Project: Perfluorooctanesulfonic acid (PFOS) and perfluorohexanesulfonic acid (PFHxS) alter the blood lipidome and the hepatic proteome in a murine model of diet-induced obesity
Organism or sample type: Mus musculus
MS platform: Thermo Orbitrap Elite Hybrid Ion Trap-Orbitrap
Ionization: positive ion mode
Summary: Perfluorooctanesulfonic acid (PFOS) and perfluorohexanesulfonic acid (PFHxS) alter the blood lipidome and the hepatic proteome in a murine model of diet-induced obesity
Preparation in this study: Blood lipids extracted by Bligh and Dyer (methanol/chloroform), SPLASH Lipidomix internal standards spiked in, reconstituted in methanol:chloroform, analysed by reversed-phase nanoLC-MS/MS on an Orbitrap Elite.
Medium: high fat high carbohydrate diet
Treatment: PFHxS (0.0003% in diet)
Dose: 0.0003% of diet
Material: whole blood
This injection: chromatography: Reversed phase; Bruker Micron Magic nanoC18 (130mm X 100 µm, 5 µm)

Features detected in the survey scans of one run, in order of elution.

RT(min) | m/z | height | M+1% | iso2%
43.73 | 910.235 | 1.7e3 | - | -
43.73 | 1075.304 | 1.4e3 | - | -
43.80 | 527.158 | 9.5e3 | - | -
43.80 | 931.222 | 6.9e3 | 63 | -
43.80 | 907.258 | 6.4e3 | - | -
43.80 | 397.117 | 5.5e3 | - | -
43.80 | 833.238 | 4.9e3 | - | -
43.80 | 753.173 | 3.9e3 | 41 | -
43.80 | 1072.306 | 3.6e3 | - | -
43.80 | 1149.323 | 3.6e3 | - | -
43.80 | 411.096 | 3.2e3 | - | -
43.80 | 354.347 | 3.1e3 | - | -
43.80 | 429.437 | 3.0e3 | - | -
43.80 | 355.505 | 2.9e3 | - | -
43.80 | 354.798 | 2.9e3 | - | -
43.80 | 619.133 | 2.7e3 | - | -
43.80 | 858.184 | 2.6e3 | - | -
43.80 | 783.571 | 2.5e3 | - | -
43.80 | 981.277 | 2.4e3 | - | -
43.80 | 677.175 | 2.4e3 | - | -
43.80 | 429.667 | 2.3e3 | - | -
43.80 | 980.276 | 2.2e3 | - | -
43.80 | 690.197 | 2.2e3 | - | -
43.80 | 355.349 | 1.7e3 | - | -
43.80 | 457.120 | 1.7e3 | - | -
43.80 | 1300.318 | 1.7e3 | - | -
43.80 | 914.193 | 1.6e3 | - | -
43.80 | 835.238 | 1.6e3 | - | -
43.80 | 384.987 | 1.6e3 | - | -
43.80 | 366.013 | 1.4e3 | - | -
43.87 | 385.235 | 3.6e3 | - | -
43.87 | 355.443 | 1.8e3 | - | -
43.87 | 859.162 | 1.7e3 | - | -
44.02 | 1224.340 | 1.5e3 | - | -
44.12 | 397.274 | 5.8e3 | - | -
44.12 | 567.071 | 3.4e3 | - | -
44.12 | 429.515 | 2.5e3 | - | -
44.12 | 429.680 | 2.3e3 | - | -
44.12 | 355.515 | 2.2e3 | - | -
44.12 | 673.171 | 1.9e3 | - | -
